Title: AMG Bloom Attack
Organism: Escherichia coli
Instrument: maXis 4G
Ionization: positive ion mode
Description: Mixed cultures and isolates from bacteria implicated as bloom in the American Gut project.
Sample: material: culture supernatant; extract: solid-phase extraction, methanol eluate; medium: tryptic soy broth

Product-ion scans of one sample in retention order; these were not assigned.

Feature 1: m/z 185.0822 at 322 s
                 m/z Relative intensity %
=========================================
              81.047                   19
              86.075                   50
              87.078                   30
             114.062                   38
             124.067                   19
             137.090                   18
             139.090                   22
             140.074                   20
             142.887                   18
             156.080                   18
             166.983                   21
             170.034                   22
             181.083                   22
             185.081                  100

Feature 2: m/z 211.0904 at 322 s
                 m/z Relative intensity %
=========================================
              86.053                    2
              86.075                   14
              87.077                    1
              98.034                    7
             114.070                    2
             127.054                    2
             137.069                    1
             138.090                    4
             153.071                    1
             154.035                    7
             155.038                    2
             167.049                    2
             183.108                    2
             211.089                  100

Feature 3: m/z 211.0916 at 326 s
                 m/z Relative intensity %
=========================================
              86.075                   12
              88.928                    2
              98.034                    7
             114.059                    3
             137.038                    2
             138.091                    5
             153.029                    1
             154.017                    2
             154.040                    4
             155.117                    6
             157.993                    1
             169.056                    1
             183.104                    4
             211.092                  100

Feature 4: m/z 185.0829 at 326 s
                 m/z Relative intensity %
=========================================
             117.947                   22
             128.929                   14
             139.098                   14
             148.924                   18
             152.041                   19
             157.097                   22
             161.867                   14
             161.959                   21
             164.036                   17
             168.920                   14
             173.022                   16
             173.043                   17
             180.019                   16
             185.084                  100

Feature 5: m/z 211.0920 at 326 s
                 m/z Relative intensity %
=========================================
              86.074                   10
              98.035                    8
              99.038                    2
             124.049                    1
             127.053                    3
             138.046                    2
             138.092                    4
             154.038                    3
             155.044                    2
             155.118                    2
             183.102                    8
             185.108                    1
             199.962                    1
             211.093                  100

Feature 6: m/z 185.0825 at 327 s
                 m/z Relative intensity %
=========================================
              86.074                   28
             110.051                   11
             111.026                   12
             124.065                   14
             137.037                   13
             139.953                   11
             140.064                   11
             143.925                   13
             147.051                   14
             148.923                   11
             161.033                   22
             175.041                   17
             181.907                   11
             185.082                  100

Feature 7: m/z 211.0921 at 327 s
                 m/z Relative intensity %
=========================================
              86.074                   14
              98.036                    8
             114.063                    5
             122.066                    2
             127.064                    2
             135.981                    2
             138.090                    3
             139.104                    2
             146.991                    2
             154.033                    6
             155.117                    5
             170.955                    2
             183.103                   11
             211.093                  100

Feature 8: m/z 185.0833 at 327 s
                 m/z Relative intensity %
=========================================
              97.965                    7
             115.938                   13
             130.017                   12
             140.068                    7
             146.997                    9
             152.002                   10
             155.945                   11
             157.098                   15
             161.927                   30
             166.017                    8
             170.003                    8
             170.032                    9
             179.942                    8
             185.084                  100

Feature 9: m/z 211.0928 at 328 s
                 m/z Relative intensity %
=========================================
              86.074                   13
              91.032                    2
              98.034                    4
             114.069                    5
             127.051                    2
             138.094                    2
             154.031                    6
             155.121                    2
             156.042                    1
             183.104                    7
             184.104                    2
             184.836                    2
             185.121                    2
             211.092                  100

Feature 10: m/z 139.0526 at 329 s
                 m/z Relative intensity %
=========================================
             108.037                    9
             109.048                   21
             115.938                    5
             116.936                    6
             121.044                   45
             123.063                   12
             124.034                    6
             137.038                   10
             139.053                  100

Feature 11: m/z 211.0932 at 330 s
                 m/z Relative intensity %
=========================================
              86.076                   11
              98.036                    5
              99.041                    2
             113.043                    3
             115.072                    2
             127.054                    3
             138.094                    6
             154.034                    6
             155.044                    2
             155.101                    2
             182.865                    2
             183.104                   14
             207.022                    2
             211.093                  100

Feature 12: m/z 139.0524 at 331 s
                 m/z Relative intensity %
=========================================
              78.981                    4
             108.045                    6
             109.048                    8
             111.031                    7
             121.047                   34
             123.020                    5
             139.053                  100

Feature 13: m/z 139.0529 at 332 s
                 m/z Relative intensity %
=========================================
              95.024                    4
              98.043                    4
             109.050                    7
             115.927                    3
             120.001                    3
             121.046                   29
             123.010                    3
             139.053                  100

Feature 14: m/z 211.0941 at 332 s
                 m/z Relative intensity %
=========================================
              78.015                    2
              83.051                    2
              84.061                    2
              86.075                   22
              87.081                    3
              98.036                    8
             127.057                    4
             129.070                    2
             136.039                    2
             138.097                    5
             154.039                    3
             183.106                    2
             185.125                    3
             211.094                  100

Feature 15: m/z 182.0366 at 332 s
                 m/z Relative intensity %
=========================================
              93.035                    8
             108.932                    9
             137.939                    8
             138.031                   16
             141.917                   10
             147.062                   10
             152.057                    9
             154.084                    9
             154.101                   11
             155.083                   26
             163.045                   15
             164.014                    9
             164.031                   21
             182.037                  100

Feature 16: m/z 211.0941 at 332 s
                 m/z Relative intensity %
=========================================
              83.074                    2
              86.074                   12
              98.035                    6
             114.064                    2
             125.039                    2
             138.095                    2
             154.038                    7
             155.117                    3
             166.082                    2
             166.964                    2
             183.111                    3
             184.105                    2
             185.026                    2
             211.094                  100

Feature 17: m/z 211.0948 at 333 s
                 m/z Relative intensity %
=========================================
              86.076                   10
              98.036                    6
             113.014                    1
             114.066                    4
             138.095                    2
             143.963                    1
             153.031                    2
             154.039                    5
             155.118                    1
             164.070                    1
             183.107                    3
             185.125                    2
             189.039                    1
             211.095                  100

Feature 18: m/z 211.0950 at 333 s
                 m/z Relative intensity %
=========================================
              86.075                   16
              98.036                    8
             112.000                    1
             114.061                    2
             138.096                    3
             151.985                    2
             153.035                    1
             154.040                    3
             155.118                    3
             166.087                    1
             183.106                    5
             185.117                    2
             209.077                    2
             211.095                  100

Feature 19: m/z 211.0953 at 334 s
                 m/z Relative intensity %
=========================================
              86.074                    9
              95.064                    2
              98.037                    5
             114.067                    3
             126.043                    2
             138.091                    5
             139.098                    2
             151.007                    2
             154.037                   12
             155.117                    3
             158.998                    2
             183.108                   10
             194.070                    2
             211.097                  100

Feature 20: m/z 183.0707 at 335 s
                 m/z Relative intensity %
=========================================
              86.075                   32
             117.965                   30
             132.934                   30
             138.058                   36
             140.074                   32
             143.966                   34
             151.017                   44
             155.083                  100
             156.032                   44
             157.093                   33
             160.018                   47
             161.058                   33
             161.969                   26
             164.034                   66

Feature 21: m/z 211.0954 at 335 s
                 m/z Relative intensity %
=========================================
              86.075                   13
              98.039                    2
             109.067                    3
             114.061                    3
             138.094                    5
             154.035                    4
             155.119                    3
             168.122                    1
             183.107                    7
             184.110                    2
             185.126                    2
             189.031                    2
             194.084                    2
             211.095                  100

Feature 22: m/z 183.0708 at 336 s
                 m/z Relative intensity %
=========================================
              86.072                   25
              91.035                   20
              94.042                   19
             103.924                   16
             116.049                   19
             116.946                   23
             117.946                   22
             128.020                   19
             130.971                   29
             138.058                   21
             155.087                   25
             156.083                   25
             165.033                   23
             183.071                  100

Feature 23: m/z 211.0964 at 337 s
                 m/z Relative intensity %
=========================================
              86.077                   15
              96.057                    1
              98.036                    5
             114.066                    2
             126.024                    1
             138.104                    1
             154.038                    3
             155.117                    1
             156.106                    1
             183.108                    6
             185.122                    1
             187.082                    1
             193.160                    1
             211.096                  100

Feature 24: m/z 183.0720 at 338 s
                 m/z Relative intensity %
=========================================
              86.075                   70
             101.927                   29
             102.944                   22
             110.950                   22
             114.929                   42
             123.063                   34
             143.949                   26
             149.002                   23
             155.077                   30
             164.030                   50
             165.042                   25
             165.074                   34
             166.048                   23
             183.074                  100

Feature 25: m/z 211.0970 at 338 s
                 m/z Relative intensity %
=========================================
              86.077                   24
              98.039                    8
             100.041                    2
             127.052                    1
             140.111                    2
             154.038                    6
             154.066                    2
             154.977                    2
             155.115                    2
             166.077                    2
             183.108                    9
             184.111                    3
             204.952                    2
             211.096                  100

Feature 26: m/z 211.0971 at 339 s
                 m/z Relative intensity %
=========================================
              85.017                    2
              86.023                    2
              86.077                   19
              98.037                    7
             114.067                    1
             138.099                    4
             154.040                    9
             155.047                    2
             166.092                    2
             183.110                   12
             184.114                    1
             193.094                    1
             193.972                    1
             211.097                  100

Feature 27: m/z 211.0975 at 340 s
                 m/z Relative intensity %
=========================================
              84.939                    3
              86.076                   26
              98.039                   10
             114.062                    3
             127.056                    2
             138.087                    3
             153.033                    5
             154.038                    8
             168.108                    3
             183.110                    9
             185.125                    3
             193.040                    2
             193.097                    4
             211.099                  100

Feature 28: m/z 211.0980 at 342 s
                 m/z Relative intensity %
=========================================
              86.076                   21
              98.039                    7
             114.067                    4
             138.097                    9
             139.095                    2
             154.039                    8
             163.043                    2
             167.021                    2
             183.108                   11
             184.115                    8
             185.034                    3
             194.067                    3
             207.071                    2
             211.099                  100

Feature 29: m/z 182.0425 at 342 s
                 m/z Relative intensity %
=========================================
             110.078                    8
             123.056                   11
             127.100                   20
             138.044                    7
             152.014                   12
             153.072                   17
             153.107                    9
             155.078                   12
             155.093                   12
             156.086                    9
             159.927                    7
             163.118                    6
             164.034                   16
             182.043                  100

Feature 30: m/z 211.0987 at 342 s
                 m/z Relative intensity %
=========================================
              86.077                   14
              87.080                    2
              98.038                    7
             111.069                    2
             114.065                    6
             127.060                    2
             138.101                    6
             140.051                    2
             153.030                    3
             154.039                    6
             155.940                    2
             169.062                    2
             183.110                    6
             211.098                  100
